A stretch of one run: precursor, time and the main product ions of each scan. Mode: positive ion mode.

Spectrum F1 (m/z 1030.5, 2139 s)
m/z=778.4 intensity=297
m/z=784.5 intensity=142
m/z=786.4 intensity=190
m/z=788.6 intensity=413
m/z=796.6 intensity=214
m/z=930.8 intensity=142
m/z=961.7 intensity=114
m/z=962.3 intensity=1000
m/z=971.5 intensity=272
m/z=995.8 intensity=131
m/z=1000.0 intensity=151
m/z=1000.9 intensity=169
m/z=1007.3 intensity=125
m/z=1010.5 intensity=783
m/z=1011.2 intensity=540
m/z=1012.8 intensity=213
m/z=1014.9 intensity=146
m/z=1015.6 intensity=137

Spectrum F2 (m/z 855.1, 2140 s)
m/z=738.9 intensity=242
m/z=754.8 intensity=232
m/z=781.9 intensity=223
m/z=786.6 intensity=359
m/z=795.6 intensity=208
m/z=796.5 intensity=207
m/z=808.6 intensity=263
m/z=815.4 intensity=354
m/z=818.4 intensity=281
m/z=824.7 intensity=420
m/z=825.5 intensity=1000
m/z=830.8 intensity=220
m/z=833.9 intensity=229
m/z=835.4 intensity=822
m/z=836.1 intensity=341
m/z=840.1 intensity=772
m/z=843.1 intensity=775
m/z=849.1 intensity=230

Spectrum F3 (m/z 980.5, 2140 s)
m/z=784.5 intensity=351
m/z=786.6 intensity=1000
m/z=792.6 intensity=171
m/z=794.5 intensity=531
m/z=796.6 intensity=426
m/z=806.4 intensity=88
m/z=912.3 intensity=96
m/z=920.7 intensity=97
m/z=921.8 intensity=112
m/z=930.9 intensity=77
m/z=933.3 intensity=128
m/z=936.0 intensity=83
m/z=950.5 intensity=196
m/z=960.8 intensity=96
m/z=962.5 intensity=81
m/z=963.1 intensity=72
m/z=965.2 intensity=255
m/z=966.1 intensity=148

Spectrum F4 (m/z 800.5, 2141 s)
m/z=558.8 intensity=38
m/z=566.6 intensity=27
m/z=568.8 intensity=24
m/z=616.7 intensity=49
m/z=664.6 intensity=81
m/z=672.7 intensity=62
m/z=674.6 intensity=319
m/z=680.6 intensity=27
m/z=682.6 intensity=149
m/z=684.6 intensity=208
m/z=732.5 intensity=1000
m/z=740.6 intensity=39
m/z=742.7 intensity=166
m/z=755.2 intensity=70
m/z=755.8 intensity=32
m/z=771.6 intensity=34
m/z=777.0 intensity=73
m/z=785.7 intensity=49

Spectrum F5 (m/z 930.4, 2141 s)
m/z=742.5 intensity=138
m/z=830.8 intensity=161
m/z=872.0 intensity=497
m/z=883.7 intensity=154
m/z=884.5 intensity=196
m/z=887.9 intensity=142
m/z=889.8 intensity=144
m/z=891.1 intensity=314
m/z=895.1 intensity=163
m/z=895.8 intensity=296
m/z=900.3 intensity=353
m/z=901.0 intensity=827
m/z=906.5 intensity=205
m/z=910.3 intensity=232
m/z=912.7 intensity=605
m/z=915.6 intensity=710
m/z=918.5 intensity=377
m/z=930.5 intensity=1000

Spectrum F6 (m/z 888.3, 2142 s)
m/z=779.3 intensity=266
m/z=793.8 intensity=640
m/z=819.5 intensity=243
m/z=829.6 intensity=369
m/z=840.4 intensity=447
m/z=841.6 intensity=367
m/z=842.5 intensity=291
m/z=852.0 intensity=330
m/z=855.6 intensity=398
m/z=858.1 intensity=329
m/z=864.5 intensity=1000
m/z=865.5 intensity=291
m/z=868.4 intensity=983
m/z=872.6 intensity=246
m/z=873.2 intensity=231
m/z=877.0 intensity=228
m/z=878.1 intensity=439
m/z=888.6 intensity=948

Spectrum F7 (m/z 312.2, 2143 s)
m/z=158.0 intensity=176
m/z=196.8 intensity=249
m/z=214.1 intensity=141
m/z=215.1 intensity=143
m/z=230.1 intensity=539
m/z=242.1 intensity=391
m/z=243.9 intensity=260
m/z=252.1 intensity=169
m/z=253.3 intensity=835
m/z=254.1 intensity=219
m/z=255.2 intensity=171
m/z=256.2 intensity=292
m/z=270.3 intensity=155
m/z=275.9 intensity=463
m/z=284.2 intensity=170
m/z=286.0 intensity=180
m/z=294.2 intensity=709
m/z=312.3 intensity=1000

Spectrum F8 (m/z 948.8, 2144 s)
m/z=676.9 intensity=198
m/z=753.9 intensity=873
m/z=812.7 intensity=222
m/z=847.9 intensity=1000
m/z=872.9 intensity=379
m/z=894.6 intensity=304
m/z=897.4 intensity=209
m/z=919.0 intensity=419
m/z=919.7 intensity=325
m/z=924.5 intensity=377
m/z=925.8 intensity=520
m/z=928.5 intensity=327
m/z=929.4 intensity=290
m/z=930.9 intensity=669
m/z=931.9 intensity=231
m/z=934.3 intensity=769
m/z=935.8 intensity=401
m/z=936.7 intensity=569

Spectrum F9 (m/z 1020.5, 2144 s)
m/z=697.2 intensity=290
m/z=894.4 intensity=293
m/z=918.0 intensity=241
m/z=920.8 intensity=213
m/z=951.8 intensity=558
m/z=965.4 intensity=256
m/z=974.7 intensity=420
m/z=978.2 intensity=218
m/z=990.0 intensity=322
m/z=991.3 intensity=358
m/z=992.3 intensity=261
m/z=994.1 intensity=328
m/z=997.2 intensity=534
m/z=1000.5 intensity=236
m/z=1003.0 intensity=1000
m/z=1005.4 intensity=524
m/z=1011.1 intensity=237
m/z=1020.8 intensity=462

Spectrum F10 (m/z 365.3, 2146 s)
m/z=185.0 intensity=64
m/z=203.0 intensity=195
m/z=217.1 intensity=138
m/z=221.3 intensity=45
m/z=228.9 intensity=77
m/z=243.1 intensity=49
m/z=249.0 intensity=57
m/z=266.2 intensity=44
m/z=296.9 intensity=409
m/z=305.1 intensity=131
m/z=306.7 intensity=89
m/z=319.0 intensity=43
m/z=321.3 intensity=100
m/z=325.5 intensity=47
m/z=335.0 intensity=116
m/z=337.3 intensity=126
m/z=347.2 intensity=1000
m/z=365.2 intensity=126

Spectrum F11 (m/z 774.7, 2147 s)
m/z=437.4 intensity=219
m/z=638.4 intensity=143
m/z=649.2 intensity=122
m/z=652.2 intensity=207
m/z=694.8 intensity=270
m/z=707.6 intensity=151
m/z=716.8 intensity=208
m/z=728.6 intensity=353
m/z=729.8 intensity=199
m/z=752.8 intensity=540
m/z=756.5 intensity=139
m/z=760.1 intensity=465
m/z=760.8 intensity=376
m/z=762.4 intensity=154
m/z=763.1 intensity=351
m/z=764.8 intensity=231
m/z=766.3 intensity=119
m/z=774.5 intensity=1000

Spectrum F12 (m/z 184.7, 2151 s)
m/z=138.9 intensity=28
m/z=139.8 intensity=47
m/z=140.8 intensity=984
m/z=142.0 intensity=10
m/z=142.9 intensity=167
m/z=143.9 intensity=1000
m/z=156.0 intensity=36
m/z=156.9 intensity=14
m/z=161.8 intensity=12
m/z=163.8 intensity=22
m/z=165.9 intensity=16
m/z=167.1 intensity=21
m/z=168.9 intensity=12
m/z=185.0 intensity=18

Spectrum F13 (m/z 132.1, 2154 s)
m/z=59.9 intensity=29
m/z=70.0 intensity=24
m/z=72.0 intensity=51
m/z=81.9 intensity=14
m/z=84.1 intensity=37
m/z=85.9 intensity=31
m/z=87.9 intensity=106
m/z=90.8 intensity=171
m/z=103.7 intensity=58
m/z=105.0 intensity=31
m/z=105.7 intensity=17
m/z=110.9 intensity=1000
m/z=111.5 intensity=296
m/z=112.1 intensity=14
m/z=114.0 intensity=556
m/z=123.5 intensity=95
m/z=132.0 intensity=97

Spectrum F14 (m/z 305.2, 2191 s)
m/z=134.8 intensity=82
m/z=149.1 intensity=120
m/z=164.8 intensity=61
m/z=177.1 intensity=32
m/z=213.0 intensity=152
m/z=215.4 intensity=94
m/z=221.4 intensity=149
m/z=231.1 intensity=133
m/z=235.1 intensity=134
m/z=245.1 intensity=34
m/z=248.2 intensity=78
m/z=258.3 intensity=275
m/z=259.2 intensity=1000
m/z=261.1 intensity=62
m/z=263.6 intensity=103
m/z=269.1 intensity=41
m/z=286.8 intensity=113
m/z=305.2 intensity=678

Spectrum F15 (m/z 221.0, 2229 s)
m/z=72.9 intensity=1000
m/z=132.8 intensity=51
m/z=137.0 intensity=30
m/z=150.8 intensity=29
m/z=152.8 intensity=20
m/z=161.2 intensity=19
m/z=165.0 intensity=84
m/z=175.0 intensity=15
m/z=176.6 intensity=13
m/z=179.1 intensity=68
m/z=180.0 intensity=16
m/z=185.1 intensity=15
m/z=193.0 intensity=88
m/z=203.0 intensity=54
m/z=204.9 intensity=892
m/z=206.1 intensity=137
m/z=207.0 intensity=45
m/z=221.1 intensity=98

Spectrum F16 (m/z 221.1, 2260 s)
m/z=72.8 intensity=1000
m/z=94.9 intensity=17
m/z=108.9 intensity=29
m/z=136.8 intensity=27
m/z=150.8 intensity=26
m/z=159.1 intensity=19
m/z=165.1 intensity=128
m/z=175.2 intensity=46
m/z=178.8 intensity=95
m/z=186.6 intensity=24
m/z=192.0 intensity=23
m/z=193.1 intensity=136
m/z=203.1 intensity=58
m/z=204.4 intensity=79
m/z=205.1 intensity=924
m/z=206.1 intensity=336
m/z=207.0 intensity=44
m/z=221.1 intensity=80

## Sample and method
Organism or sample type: Actaea racemosa
Mass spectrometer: LTQ
Preparation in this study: Botanical extracts fractionated by chromatography, selected by DPPH antioxidant assay; LC-MS/MS on an LTQ instrument.
Method: LTQ LC-MS/MS
Material: aerial parts
Project: Incorporating LC-MS/MS Analysis and the Dereplication of Natural Product Samples into an Upper-Division Undergraduate Laboratory Course
